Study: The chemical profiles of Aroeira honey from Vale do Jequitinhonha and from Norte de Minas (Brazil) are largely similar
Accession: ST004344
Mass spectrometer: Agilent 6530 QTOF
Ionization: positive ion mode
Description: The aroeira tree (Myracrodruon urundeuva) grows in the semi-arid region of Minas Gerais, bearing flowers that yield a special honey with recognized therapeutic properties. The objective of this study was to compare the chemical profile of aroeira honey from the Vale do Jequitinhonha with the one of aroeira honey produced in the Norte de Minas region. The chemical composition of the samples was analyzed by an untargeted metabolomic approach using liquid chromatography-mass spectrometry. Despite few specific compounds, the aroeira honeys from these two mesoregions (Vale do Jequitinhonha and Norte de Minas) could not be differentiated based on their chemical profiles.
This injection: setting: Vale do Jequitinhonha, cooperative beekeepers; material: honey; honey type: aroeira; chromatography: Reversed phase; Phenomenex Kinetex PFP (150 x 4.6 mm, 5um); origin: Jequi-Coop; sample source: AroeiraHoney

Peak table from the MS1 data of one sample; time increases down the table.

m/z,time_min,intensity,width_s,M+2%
154.973,1.86,1.0e3,6,-
152.980,1.88,1.6e3,17,-
142.907,1.89,1.0e3,15,-
353.298,1.89,9.9e2,7,-
122.097,1.90,3.9e3,3,-
109.944,1.90,2.3e3,3,-
207.031,1.90,1.2e3,6,-
100.955,1.90,1.1e3,5,-
124.039,1.90,1.1e3,5,-
331.320,1.90,1.1e3,7,-
151.030,1.91,1.0e3,9,-
255.272,1.91,9.6e2,4,-
161.097,1.93,9.9e2,7,-
220.882,1.93,9.6e2,9,-
341.267,1.93,1.1e3,9,-
127.039,1.94,1.4e3,23,-
100.933,1.95,1.6e3,12,-
234.148,1.95,1.6e3,15,-
232.134,1.97,3.3e3,64,-
112.999,1.97,9.8e2,9,-
140.956,1.98,2.7e3,40,-
122.969,1.98,1.6e3,8,-
392.288,1.99,1.6e3,39,-
112.956,1.99,1.4e3,26,-
126.965,1.99,1.1e3,3,-
382.146,2.02,1.1e3,6,-
193.930,2.02,1.0e3,13,-
234.906,2.02,1.0e3,4,-
244.939,2.03,1.5e3,4,-
109.943,2.05,2.6e3,3,-
255.266,2.05,1.1e3,5,-
341.263,2.05,9.8e2,8,-
122.096,2.06,3.7e3,3,-
297.240,2.06,2.6e3,3,-
329.173,2.06,2.3e3,7,-
924.016,2.06,2.0e3,5,-
315.157,2.06,1.9e3,5,-
271.259,2.06,1.4e3,8,-
125.928,2.06,1.3e3,3,-
133.065,2.07,1.6e3,7,-
273.222,2.07,1.2e3,4,-
331.318,2.07,1.1e3,11,-
161.980,2.08,2.8e3,6,-
205.929,2.08,1.6e3,3,-
145.013,2.08,1.5e3,5,-
186.040,2.08,1.5e3,5,-
242.103,2.08,1.4e3,4,-
363.112,2.08,1.3e3,3,-
113.060,2.08,1.1e3,7,-
100.982,2.08,1.1e3,3,-
101.978,2.09,3.9e3,4,-
347.135,2.09,2.9e3,4,-
110.960,2.09,2.3e3,4,-
213.960,2.09,1.9e3,3,-
148.952,2.09,1.4e3,3,-
168.956,2.09,1.3e3,6,-
943.988,2.09,1.2e3,4,-
194.929,2.09,1.2e3,4,-
176.929,2.09,1.2e3,3,-
114.970,2.09,1.2e3,5,-
236.929,2.09,1.2e3,4,-
167.959,2.09,1.1e3,5,-
178.882,2.09,1.0e3,6,-
215.958,2.09,1.0e3,4,-
162.906,2.09,9.9e2,4,-
112.972,2.10,4.2e3,4,-
188.913,2.10,3.7e3,4,-
173.935,2.10,3.5e3,3,-
234.935,2.10,3.4e3,3,-
146.959,2.10,3.3e3,5,-
128.023,2.10,2.2e3,3,-
100.956,2.10,2.2e3,9,-
249.046,2.10,1.8e3,4,-
116.995,2.10,1.6e3,6,-
441.299,2.10,1.5e3,6,-
174.965,2.10,1.2e3,3,-
166.896,2.10,1.1e3,3,-
393.297,2.10,3.4e3,28,-
143.055,2.10,3.4e3,3,-
181.903,2.10,3.1e3,3,-
180.901,2.10,2.0e3,5,-
168.896,2.10,1.9e3,3,-
129.003,2.10,1.3e3,6,-
156.958,2.10,1.3e3,2,-
129.021,2.10,1.3e3,5,-
174.990,2.10,1.1e3,8,-
118.965,2.10,9.8e2,3,-
203.930,2.10,9.7e2,4,-
135.081,2.10,9.5e2,9,-
143.970,2.11,2.4e3,5,-
154.907,2.11,1.6e3,4,-
167.894,2.11,1.5e3,3,-
179.902,2.11,1.3e3,4,-
126.969,2.11,1.0e3,9,-
172.873,2.12,2.5e3,4,-
192.937,2.12,1.4e3,4,-
141.960,2.12,1.3e3,7,-
239.016,2.12,1.1e3,7,-
109.028,2.13,2.0e3,7,-
141.003,2.13,1.4e3,8,-
